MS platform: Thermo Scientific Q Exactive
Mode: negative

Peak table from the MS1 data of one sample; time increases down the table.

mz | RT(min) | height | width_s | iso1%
76.970 | 4.09 | 5.0e4 | 22 | -
712.088 | 4.09 | 4.8e4 | 5 | -
609.055 | 4.09 | 4.7e4 | 6 | -
96.960 | 4.10 | 2.0e5 | 9 | -
305.045 | 4.10 | 6.3e4 | 15 | -
201.113 | 4.11 | 1.3e5 | 10 | -
484.040 | 4.11 | 9.7e4 | 8 | -
199.969 | 4.11 | 6.3e4 | 6 | -
243.123 | 4.11 | 6.0e4 | 37 | -
154.965 | 4.12 | 2.9e5 | 9 | -
124.052 | 4.12 | 1.6e5 | 8 | -
124.991 | 4.12 | 1.0e5 | 12 | -
187.061 | 4.12 | 8.7e4 | 15 | -
341.113 | 4.12 | 6.8e4 | 8 | -
182.971 | 4.12 | 6.5e4 | 11 | -
105.960 | 4.12 | 5.7e4 | 69 | -
96.977 | 4.12 | 4.7e4 | 21 | -
194.906 | 4.12 | 4.7e4 | 6 | -
165.019 | 4.13 | 3.5e5 | 27 | 11
282.084 | 4.13 | 2.1e5 | 23 | -
122.976 | 4.13 | 2.1e5 | 12 | -
311.168 | 4.13 | 1.8e5 | 92 | -
111.947 | 4.13 | 1.3e5 | 28 | -
297.153 | 4.13 | 7.7e4 | 91 | -
235.953 | 4.13 | 7.2e4 | 5 | -
85.974 | 4.13 | 6.7e4 | 46 | -
95.980 | 4.13 | 6.4e4 | 22 | -
164.058 | 4.14 | 2.1e5 | 16 | -
173.093 | 4.14 | 1.8e5 | 7 | -
173.045 | 4.14 | 6.8e4 | 59 | -
135.971 | 4.15 | 1.0e5 | 13 | -
159.066 | 4.16 | 3.8e5 | 11 | -
131.084 | 4.16 | 2.1e5 | 16 | -
120.067 | 4.16 | 5.9e4 | 16 | -
130.135 | 4.17 | 4.5e5 | 5 | -
187.003 | 4.17 | 2.3e5 | 19 | -
283.078 | 4.17 | 1.4e5 | 26 | -
226.075 | 4.17 | 5.9e4 | 17 | -
431.393 | 4.17 | 4.6e4 | 49 | -
129.092 | 4.17 | 1.9e5 | 50 | -
138.971 | 4.17 | 5.6e4 | 36 | -
173.057 | 4.18 | 9.3e4 | 14 | -
91.030 | 4.18 | 6.0e4 | 22 | -
491.115 | 4.18 | 5.3e4 | 7 | -
132.056 | 4.18 | 5.0e4 | 2 | -
86.997 | 4.19 | 9.6e4 | 27 | -
166.993 | 4.19 | 7.9e4 | 113 | -
183.963 | 4.19 | 5.5e4 | 10 | -
366.101 | 4.20 | 7.4e4 | 20 | -
127.077 | 4.20 | 5.9e4 | 72 | -
205.160 | 4.21 | 3.2e5 | 36 | 16
145.051 | 4.21 | 2.0e5 | 167 | -
156.998 | 4.21 | 1.1e5 | 65 | -
147.093 | 4.21 | 5.4e4 | 76 | -
247.166 | 4.22 | 1.0e5 | 15 | -
167.021 | 4.22 | 8.8e4 | 9 | -
82.030 | 4.23 | 4.8e5 | 76 | -
130.040 | 4.23 | 4.0e5 | 7 | -
99.020 | 4.23 | 4.9e4 | 117 | -
115.076 | 4.26 | 4.1e5 | 50 | -
430.390 | 4.26 | 1.3e5 | 70 | -
241.217 | 4.26 | 1.3e5 | 67 | -
267.090 | 4.26 | 6.3e4 | 73 | -
227.201 | 4.27 | 2.4e5 | 68 | -
250.145 | 4.27 | 2.1e5 | 142 | -
158.127 | 4.27 | 8.5e4 | 40 | -
81.046 | 4.27 | 5.8e4 | 39 | -
157.006 | 4.27 | 4.8e4 | 49 | -
178.072 | 4.28 | 2.1e5 | 31 | -
123.964 | 4.28 | 2.0e5 | 10 | -
118.994 | 4.28 | 1.4e5 | 10 | -
85.974 | 4.28 | 5.7e4 | 9 | -
199.170 | 4.30 | 4.0e5 | 42 | -
171.066 | 4.30 | 1.7e5 | 61 | -
185.154 | 4.30 | 1.1e5 | 80 | -
402.359 | 4.30 | 6.8e4 | 43 | -
396.348 | 4.30 | 5.5e4 | 36 | -
165.034 | 4.30 | 5.2e4 | 31 | -
136.991 | 4.30 | 5.0e4 | 60 | -
170.082 | 4.30 | 4.7e4 | 103 | -
101.061 | 4.31 | 4.6e5 | 48 | -
152.048 | 4.31 | 2.1e5 | 28 | -
233.154 | 4.32 | 2.5e5 | 152 | -
346.260 | 4.32 | 5.5e4 | 65 | -
151.043 | 4.33 | 6.7e4 | 57 | -
86.025 | 4.34 | 1.2e5 | 50 | -
87.045 | 4.36 | 3.2e5 | 48 | -
72.009 | 4.36 | 1.8e5 | 85 | -
156.001 | 4.36 | 1.6e5 | 66 | -
106.041 | 4.37 | 4.0e5 | 3 | -
124.052 | 4.38 | 1.8e5 | 4 | -
389.291 | 4.38 | 1.1e5 | 88 | -
154.045 | 4.38 | 6.3e4 | 32 | -
241.086 | 4.39 | 3.1e5 | 30 | 11
265.075 | 4.39 | 1.3e5 | 70 | -
79.957 | 4.40 | 2.6e5 | 37 | -
123.964 | 4.40 | 1.3e5 | 4 | -
130.040 | 4.41 | 2.0e5 | 3 | -
146.025 | 4.41 | 8.7e4 | 145 | -
213.186 | 4.42 | 9.4e4 | 43 | -
122.025 | 4.43 | 8.4e4 | 4 | -
178.097 | 4.43 | 4.9e4 | 26 | -
102.056 | 4.44 | 2.1e5 | 32 | -
163.040 | 4.44 | 9.6e4 | 62 | -
180.144 | 4.44 | 4.9e4 | 28 | -
115.007 | 4.45 | 2.0e5 | 176 | -
151.061 | 4.45 | 1.6e5 | 134 | -
165.041 | 4.45 | 1.3e5 | 21 | -
149.047 | 4.45 | 8.1e4 | 2 | -
315.254 | 4.45 | 6.3e4 | 101 | -
109.041 | 4.46 | 1.2e5 | 155 | -
91.030 | 4.46 | 5.5e4 | 8 | -
417.322 | 4.46 | 5.0e4 | 63 | -
106.041 | 4.47 | 4.8e5 | 3 | -
119.050 | 4.47 | 7.8e4 | 33 | -
124.052 | 4.48 | 1.2e5 | 6 | -
118.994 | 4.50 | 1.6e5 | 13 | -
122.025 | 4.50 | 8.5e4 | 5 | -
143.108 | 4.52 | 3.7e5 | 62 | -
179.067 | 4.52 | 2.4e5 | 33 | -
152.035 | 4.52 | 1.3e5 | 158 | -
165.040 | 4.52 | 1.2e5 | 7 | -
149.047 | 4.52 | 7.5e4 | 7 | -
200.174 | 4.52 | 5.5e4 | 42 | -
212.059 | 4.52 | 4.6e4 | 36 | -
171.139 | 4.53 | 3.5e5 | 63 | -
140.964 | 4.53 | 6.0e4 | 9 | -
85.974 | 4.53 | 4.8e4 | 8 | -
211.134 | 4.54 | 2.3e5 | 72 | -
297.145 | 4.54 | 2.2e5 | 27 | 18
123.056 | 4.54 | 5.7e4 | 73 | -
119.077 | 4.55 | 1.7e5 | 13 | -
122.025 | 4.57 | 8.8e4 | 4 | -
165.040 | 4.59 | 1.2e5 | 16 | -
149.047 | 4.63 | 6.6e4 | 4 | -
241.156 | 4.64 | 4.4e5 | 84 | 15
117.004 | 4.64 | 7.5e4 | 140 | -
138.020 | 4.65 | 4.3e5 | 173 | -
96.962 | 4.65 | 4.7e4 | 11 | -
94.030 | 4.68 | 8.4e4 | 174 | -
111.020 | 4.74 | 1.8e5 | 113 | -
122.025 | 4.75 | 1.0e5 | 12 | -
248.973 | 4.75 | 8.3e4 | 37 | -
91.030 | 4.78 | 5.4e4 | 5 | -
96.962 | 4.78 | 5.0e4 | 8 | -
149.047 | 4.78 | 4.9e4 | 15 | -
126.905 | 4.82 | 4.1e5 | 11 | -
210.999 | 4.83 | 1.6e5 | 57 | -
181.966 | 4.83 | 1.5e5 | 50 | -
122.025 | 4.83 | 9.2e4 | 6 | -
254.015 | 4.84 | 1.1e5 | 47 | -
265.044 | 4.85 | 1.4e5 | 36 | -
238.025 | 4.85 | 7.0e4 | 38 | -
206.942 | 4.85 | 6.7e4 | 75 | -
327.063 | 4.86 | 1.3e5 | 41 | -
182.989 | 4.86 | 6.5e4 | 73 | -
166.014 | 4.87 | 1.2e5 | 63 | -
167.010 | 4.87 | 7.4e4 | 64 | -
85.974 | 4.89 | 4.6e4 | 9 | -
119.050 | 4.91 | 7.4e4 | 16 | -
96.962 | 4.91 | 5.2e4 | 7 | -
202.048 | 4.94 | 1.6e5 | 41 | -
179.038 | 4.95 | 4.9e5 | 15 | -
165.040 | 4.95 | 9.0e4 | 2 | -
135.045 | 4.96 | 1.7e5 | 108 | -
119.947 | 4.96 | 1.3e5 | 34 | -
121.944 | 4.96 | 5.2e4 | 33 | -
117.046 | 4.97 | 4.7e4 | 73 | -
133.077 | 4.97 | 4.6e4 | 84 | -
165.040 | 4.98 | 9.0e4 | 4 | -
148.970 | 4.98 | 6.4e4 | 45 | -
122.025 | 4.99 | 8.9e4 | 9 | -
96.962 | 5.00 | 4.8e4 | 16 | -
222.015 | 5.04 | 2.3e5 | 49 | -
225.015 | 5.05 | 3.9e5 | 36 | 8
200.023 | 5.05 | 9.2e4 | 54 | -
124.984 | 5.06 | 3.1e5 | 24 | -
101.981 | 5.06 | 9.5e4 | 25 | -
172.958 | 5.06 | 5.6e4 | 22 | -
183.004 | 5.07 | 2.9e5 | 70 | -
213.015 | 5.07 | 5.2e4 | 11 | -
210.981 | 5.07 | 5.1e4 | 45 | -
355.981 | 5.08 | 1.1e5 | 22 | -
293.962 | 5.08 | 1.0e5 | 22 | -
183.037 | 5.08 | 1.0e5 | 13 | -
165.040 | 5.08 | 9.1e4 | 8 | -
182.138 | 5.08 | 6.2e4 | 136 | -
168.030 | 5.08 | 5.5e4 | 61 | -
122.025 | 5.09 | 9.9e4 | 3 | -
105.017 | 5.09 | 6.3e4 | 32 | -
145.971 | 5.09 | 5.5e4 | 17 | -
211.946 | 5.11 | 4.8e4 | 9 | -
209.949 | 5.12 | 3.5e5 | 10 | -
293.176 | 5.12 | 2.8e5 | 23 | -
224.165 | 5.12 | 8.2e4 | 27 | -
126.905 | 5.13 | 4.0e5 | 9 | -
148.952 | 5.13 | 7.4e4 | 7 | -
227.165 | 5.13 | 6.3e4 | 12 | -
262.069 | 5.15 | 1.6e5 | 41 | -
211.097 | 5.15 | 1.4e5 | 6 | -
213.149 | 5.15 | 8.4e4 | 8 | -
159.102 | 5.15 | 7.0e4 | 39 | -
199.134 | 5.15 | 6.8e4 | 8 | -
241.144 | 5.15 | 5.4e4 | 11 | -
270.207 | 5.15 | 5.1e4 | 5 | -
122.025 | 5.17 | 1.1e5 | 8 | -
164.035 | 5.17 | 8.5e4 | 13 | -
207.990 | 5.17 | 6.8e4 | 36 | -
165.019 | 5.18 | 3.0e5 | 13 | -
165.040 | 5.18 | 7.9e4 | 4 | -
164.000 | 5.18 | 7.6e4 | 35 | -
185.118 | 5.18 | 7.5e4 | 120 | -
183.066 | 5.18 | 7.2e4 | 15 | -
171.103 | 5.19 | 2.2e5 | 152 | -
305.172 | 5.19 | 9.2e4 | 6 | -
167.071 | 5.19 | 7.5e4 | 17 | -
173.118 | 5.19 | 5.7e4 | 23 | -
228.084 | 5.20 | 9.1e4 | 5 | -
214.145 | 5.20 | 7.5e4 | 22 | -
198.075 | 5.21 | 3.2e5 | 18 | -
290.103 | 5.21 | 1.0e5 | 5 | -
158.090 | 5.21 | 8.6e4 | 16 | -
164.928 | 5.21 | 7.1e4 | 16 | -
182.921 | 5.21 | 5.4e4 | 6 | -
292.034 | 5.22 | 9.4e4 | 18 | -
352.121 | 5.22 | 6.5e4 | 4 | -
112.923 | 5.23 | 7.0e4 | 30 | -
123.857 | 5.23 | 5.7e4 | 17 | -
223.799 | 5.24 | 6.6e4 | 5 | -
119.050 | 5.24 | 4.7e4 | 8 | -
116.112 | 5.25 | 2.1e5 | 13 | -
127.001 | 5.25 | 1.3e5 | 37 | -
197.808 | 5.25 | 1.1e5 | 11 | -
160.842 | 5.25 | 9.4e4 | 11 | -
195.811 | 5.25 | 8.5e4 | 10 | -
199.805 | 5.25 | 5.0e4 | 9 | -
228.160 | 5.26 | 1.8e5 | 13 | -
187.097 | 5.26 | 1.6e5 | 15 | -
134.895 | 5.26 | 1.2e5 | 17 | -
148.906 | 5.27 | 1.0e5 | 32 | -
146.063 | 5.27 | 9.3e4 | 154 | -
181.009 | 5.28 | 8.2e4 | 32 | -
123.947 | 5.28 | 5.1e4 | 13 | -
118.994 | 5.29 | 1.9e5 | 11 | -
162.839 | 5.29 | 8.8e4 | 11 | -
148.952 | 5.29 | 8.3e4 | 32 | -
143.915 | 5.29 | 7.2e4 | 16 | -
147.066 | 5.29 | 4.6e4 | 62 | -
209.949 | 5.30 | 2.1e5 | 11 | 15
117.069 | 5.30 | 1.1e5 | 31 | -
122.025 | 5.30 | 1.0e5 | 5 | -
224.803 | 5.30 | 5.9e4 | 29 | -
246.003 | 5.30 | 5.5e4 | 17 | -
157.871 | 5.30 | 5.4e4 | 30 | -
120.035 | 5.31 | 2.9e5 | 108 | -
189.858 | 5.31 | 1.1e5 | 10 | -
214.880 | 5.31 | 9.7e4 | 11 | -
248.977 | 5.31 | 6.8e4 | 35 | -
243.160 | 5.31 | 5.7e4 | 46 | -
116.935 | 5.32 | 2.2e5 | 45 | -
136.862 | 5.32 | 2.2e5 | 30 | -
187.861 | 5.32 | 1.5e5 | 12 | -
99.926 | 5.32 | 7.8e4 | 15 | -
418.000 | 5.32 | 6.3e4 | 9 | -
147.005 | 5.32 | 4.9e4 | 21 | -
117.056 | 5.33 | 1.7e5 | 79 | -
106.025 | 5.33 | 8.2e4 | 11 | -
171.958 | 5.33 | 8.0e4 | 27 | -
273.000 | 5.33 | 6.2e4 | 9 | -
201.025 | 5.34 | 3.0e5 | 47 | -
206.010 | 5.34 | 3.0e5 | 20 | -
146.908 | 5.34 | 2.4e5 | 41 | -
116.031 | 5.34 | 1.9e5 | 4 | -
180.923 | 5.34 | 1.7e5 | 23 | -
140.963 | 5.34 | 1.5e5 | 9 | -
122.025 | 5.34 | 1.0e5 | 2 | -
157.872 | 5.34 | 9.1e4 | 32 | -
105.954 | 5.34 | 8.0e4 | 29 | -
118.970 | 5.34 | 7.2e4 | 19 | -
288.013 | 5.34 | 5.5e4 | 14 | -
138.860 | 5.35 | 1.7e5 | 26 | -
106.986 | 5.35 | 1.3e5 | 47 | -
141.071 | 5.35 | 1.3e5 | 13 | -
182.922 | 5.35 | 7.3e4 | 20 | -
124.905 | 5.36 | 8.3e4 | 36 | -
96.962 | 5.36 | 4.9e4 | 13 | -
155.874 | 5.38 | 2.3e5 | 37 | -
237.091 | 5.38 | 2.0e5 | 12 | -
537.664 | 5.38 | 5.0e4 | 5 | -
254.981 | 5.39 | 3.5e5 | 18 | -
141.070 | 5.39 | 1.6e5 | 20 | -
525.664 | 5.39 | 1.1e5 | 5 | 46
245.894 | 5.39 | 8.3e4 | 23 | -
212.835 | 5.39 | 5.7e4 | 28 | -
235.974 | 5.41 | 4.9e4 | 50 | -
501.664 | 5.43 | 5.0e4 | 5 | -
304.071 | 5.44 | 2.7e5 | 9 | 11
218.006 | 5.44 | 9.8e4 | 44 | -
107.994 | 5.44 | 9.5e4 | 49 | -
308.099 | 5.44 | 6.0e4 | 11 | -
524.657 | 5.44 | 4.8e4 | 6 | -
235.979 | 5.45 | 8.2e4 | 46 | -
238.969 | 5.45 | 7.1e4 | 34 | -
264.033 | 5.45 | 5.8e4 | 10 | -
140.963 | 5.46 | 1.6e5 | 22 | -
118.993 | 5.47 | 2.1e5 | 22 | -
103.957 | 5.48 | 3.0e5 | 45 | -
137.905 | 5.48 | 9.6e4 | 19 | -
314.946 | 5.49 | 3.0e5 | 43 | -
223.020 | 5.49 | 2.0e5 | 44 | -
106.024 | 5.49 | 9.9e4 | 15 | -
195.077 | 5.49 | 8.4e4 | 6 | -
296.135 | 5.49 | 6.6e4 | 12 | -
463.093 | 5.49 | 5.4e4 | 26 | -
183.898 | 5.50 | 8.1e4 | 21 | -
159.887 | 5.50 | 7.4e4 | 14 | -
232.975 | 5.50 | 6.5e4 | 43 | -
361.123 | 5.50 | 4.8e4 | 22 | -
96.962 | 5.51 | 5.0e4 | 8 | -
126.905 | 5.52 | 2.7e5 | 3 | -
156.912 | 5.52 | 1.4e5 | 29 | -
163.908 | 5.52 | 6.1e4 | 26 | -
182.988 | 5.52 | 5.2e4 | 6 | -
343.062 | 5.52 | 4.7e4 | 28 | -
158.910 | 5.53 | 5.6e4 | 29 | -
223.798 | 5.54 | 8.4e4 | 25 | -
243.899 | 5.55 | 2.0e5 | 22 | -
360.071 | 5.55 | 1.7e5 | 12 | -
174.992 | 5.55 | 1.4e5 | 44 | -
201.038 | 5.55 | 1.4e5 | 27 | -
135.045 | 5.55 | 1.3e5 | 6 | -
221.800 | 5.55 | 7.5e4 | 25 | -
403.083 | 5.55 | 7.1e4 | 15 | -
263.038 | 5.55 | 5.7e4 | 25 | -
175.061 | 5.55 | 4.7e4 | 43 | -
181.060 | 5.56 | 2.5e5 | 20 | -
381.101 | 5.56 | 1.8e5 | 25 | -
96.009 | 5.56 | 4.6e4 | 111 | -
321.080 | 5.57 | 3.7e5 | 24 | 13
126.905 | 5.57 | 2.2e5 | 3 | -
419.140 | 5.57 | 7.9e4 | 17 | -
313.946 | 5.57 | 5.0e4 | 43 | -
105.019 | 5.58 | 1.4e5 | 10 | -
241.929 | 5.58 | 1.2e5 | 16 | -
178.978 | 5.58 | 1.0e5 | 12 | -
89.926 | 5.58 | 8.7e4 | 26 | -
283.030 | 5.58 | 7.0e4 | 29 | -
238.957 | 5.58 | 6.2e4 | 11 | -
199.038 | 5.58 | 5.6e4 | 12 | -
162.049 | 5.59 | 1.3e5 | 22 | -
150.921 | 5.59 | 6.6e4 | 17 | -
135.045 | 5.60 | 1.1e5 | 6 | -
277.033 | 5.60 | 7.0e4 | 28 | -
355.018 | 5.60 | 5.0e4 | 25 | -
84.009 | 5.61 | 2.6e5 | 168 | -
126.905 | 5.61 | 2.3e5 | 2 | -
338.047 | 5.61 | 9.8e4 | 12 | -
441.122 | 5.61 | 8.7e4 | 23 | -
182.988 | 5.61 | 5.6e4 | 24 | -
90.933 | 5.61 | 4.9e4 | 26 | -
244.056 | 5.62 | 5.0e5 | 25 | -
216.036 | 5.62 | 3.8e5 | 23 | -
116.929 | 5.62 | 1.4e5 | 45 | -
517.107 | 5.62 | 9.1e4 | 13 | -
239.196 | 5.62 | 9.1e4 | 17 | -
89.051 | 5.62 | 5.6e4 | 26 | -
546.172 | 5.62 | 5.3e4 | 21 | -
149.045 | 5.63 | 3.9e5 | 21 | 7
105.019 | 5.63 | 2.0e5 | 3 | -
90.028 | 5.63 | 1.9e5 | 30 | -
264.072 | 5.63 | 1.2e5 | 15 | -
126.905 | 5.64 | 2.3e5 | 3 | -
119.077 | 5.64 | 2.3e5 | 15 | -
95.014 | 5.64 | 1.6e5 | 19 | -
153.017 | 5.64 | 1.2e5 | 26 | -
97.029 | 5.64 | 7.9e4 | 32 | -
96.962 | 5.64 | 5.0e4 | 5 | -
102.028 | 5.65 | 8.3e4 | 21 | -
223.046 | 5.65 | 8.2e4 | 23 | -
125.024 | 5.66 | 1.1e5 | 23 | -
205.052 | 5.66 | 1.0e5 | 20 | -
217.037 | 5.66 | 8.3e4 | 20 | -
114.056 | 5.67 | 1.5e5 | 16 | -
147.068 | 5.67 | 5.6e4 | 7 | -
85.029 | 5.68 | 3.5e5 | 23 | -
72.017 | 5.68 | 6.4e4 | 20 | -
83.014 | 5.68 | 5.9e4 | 19 | -
263.097 | 5.69 | 4.6e5 | 8 | 12
72.993 | 5.69 | 2.9e5 | 28 | -
241.081 | 5.69 | 2.2e5 | 20 | -
187.072 | 5.69 | 2.1e5 | 13 | -
366.109 | 5.70 | 4.8e5 | 22 | -
281.108 | 5.70 | 3.1e5 | 8 | 16
105.019 | 5.70 | 2.2e5 | 7 | -
547.168 | 5.70 | 2.0e5 | 20 | 24
261.059 | 5.70 | 1.9e5 | 25 | 14
191.020 | 5.70 | 1.2e5 | 27 | -
133.051 | 5.70 | 8.3e4 | 30 | -
231.098 | 5.70 | 6.2e4 | 9 | -
221.067 | 5.71 | 8.2e4 | 24 | -
